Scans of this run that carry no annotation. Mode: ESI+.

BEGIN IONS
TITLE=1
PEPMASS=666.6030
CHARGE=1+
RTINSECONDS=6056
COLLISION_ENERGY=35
282.9994 11
297.3146 19
370.2258 14
406.9684 11
435.4096 14
465.2748 10
506.3033 11
515.8607 17
583.7444 13
593.6145 38
604.6335 12
607.7535 21
621.6747 33
639.5153 28
649.1832 57
649.8733 100
650.6002 27
651.9536 28
END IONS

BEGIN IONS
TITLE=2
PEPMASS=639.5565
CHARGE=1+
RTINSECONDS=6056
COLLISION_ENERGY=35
283.3203 4
311.2585 5
312.8934 9
369.2147 13
371.2195 21
373.3904 5
386.7820 6
387.4785 4
389.3448 59
406.1324 6
406.9291 36
583.2292 7
593.2230 6
603.6283 4
607.4643 4
611.5342 35
620.9616 60
621.6965 100
END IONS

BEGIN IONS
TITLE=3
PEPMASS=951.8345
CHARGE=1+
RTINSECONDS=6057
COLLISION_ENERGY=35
431.0452 8
432.1221 6
433.2836 3
447.2596 3
671.8596 6
698.4572 17
699.4500 5
701.5600 3
702.6930 4
772.9224 3
891.3655 3
894.0078 3
908.3494 2
909.6901 3
935.1719 3
936.7502 100
937.9278 28
939.4549 2
END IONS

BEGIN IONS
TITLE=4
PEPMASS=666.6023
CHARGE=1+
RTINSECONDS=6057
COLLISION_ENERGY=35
267.1134 17
396.4861 22
421.3967 18
433.2993 31
455.4730 24
457.5567 25
465.4541 19
507.7244 36
565.4562 17
611.5388 17
621.4915 31
625.4484 15
631.3845 52
633.5336 19
639.5206 27
648.9373 89
649.7473 100
650.5244 48
END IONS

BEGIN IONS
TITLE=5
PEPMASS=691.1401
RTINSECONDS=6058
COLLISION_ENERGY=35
239.0399 9
377.2566 13
401.3942 20
463.3409 15
489.3561 9
491.2952 8
527.3348 9
603.7239 9
605.5100 9
630.5781 12
632.6264 13
644.3265 10
645.3880 25
649.8036 14
654.7816 20
655.5777 22
672.8755 100
673.8389 18
END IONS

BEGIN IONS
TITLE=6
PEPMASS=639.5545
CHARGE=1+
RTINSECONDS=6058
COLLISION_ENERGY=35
283.3252 5
312.7079 6
369.2150 10
371.3285 25
387.3265 5
388.6678 5
389.4037 37
406.3576 12
407.0777 19
575.2375 6
579.4606 4
583.5554 6
593.0468 6
603.3632 8
611.6442 24
620.4695 20
621.4882 100
622.5079 8
END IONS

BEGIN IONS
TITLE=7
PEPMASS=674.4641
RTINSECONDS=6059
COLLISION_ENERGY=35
361.1545 11
369.3521 13
421.1160 21
445.4982 17
460.2067 11
524.4869 14
529.7349 13
569.4280 17
576.6645 16
591.4808 12
601.6645 14
613.7121 19
614.6877 25
628.2847 17
629.6877 11
655.6948 40
656.4193 100
657.6675 13
END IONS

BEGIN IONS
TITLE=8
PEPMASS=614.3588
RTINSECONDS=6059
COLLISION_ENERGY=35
220.8055 3
282.1054 3
283.2724 3
327.3161 3
371.3513 3
415.2501 100
463.1676 4
525.6114 3
539.2118 3
550.3291 3
553.4758 3
567.5438 9
568.6530 6
569.4672 5
577.9916 5
595.4062 22
596.3216 26
597.4273 34
END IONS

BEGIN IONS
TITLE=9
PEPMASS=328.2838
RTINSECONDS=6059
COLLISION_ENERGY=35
117.0326 14
117.9090 18
130.9172 22
131.9237 16
132.9898 38
134.0126 50
145.0635 19
155.1585 28
214.1719 13
227.2228 15
249.3019 26
250.2720 29
268.3082 27
282.2756 100
283.2435 19
292.2600 26
300.3041 34
309.3406 59
END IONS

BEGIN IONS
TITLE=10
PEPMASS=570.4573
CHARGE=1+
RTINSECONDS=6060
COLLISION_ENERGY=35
177.0374 2
371.2609 100
372.3657 10
553.1893 36
554.3168 6
END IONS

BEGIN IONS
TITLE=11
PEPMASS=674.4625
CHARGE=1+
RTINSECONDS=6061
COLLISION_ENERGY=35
288.2667 7
301.2273 8
303.2177 11
348.0950 7
404.4796 8
417.4081 7
427.4143 8
447.5286 7
460.5518 14
515.1794 10
571.5242 9
583.7645 8
585.2668 11
614.0068 7
615.4805 20
646.7026 8
656.0175 100
656.7610 34
END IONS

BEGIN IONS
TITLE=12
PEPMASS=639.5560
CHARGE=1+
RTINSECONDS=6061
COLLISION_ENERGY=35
249.2997 6
311.3665 7
313.1915 5
369.2776 9
371.3823 15
373.3066 5
387.1283 8
388.7283 12
389.4786 44
406.7568 36
430.0934 5
575.4517 5
583.5734 8
589.5532 5
593.4763 8
611.5348 24
620.7532 26
621.5960 100
END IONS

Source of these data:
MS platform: LTQ-FT (Thermo Fisher Scientific)
Run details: blank or medium control
Project: LC-MS analysis of parsley
Repository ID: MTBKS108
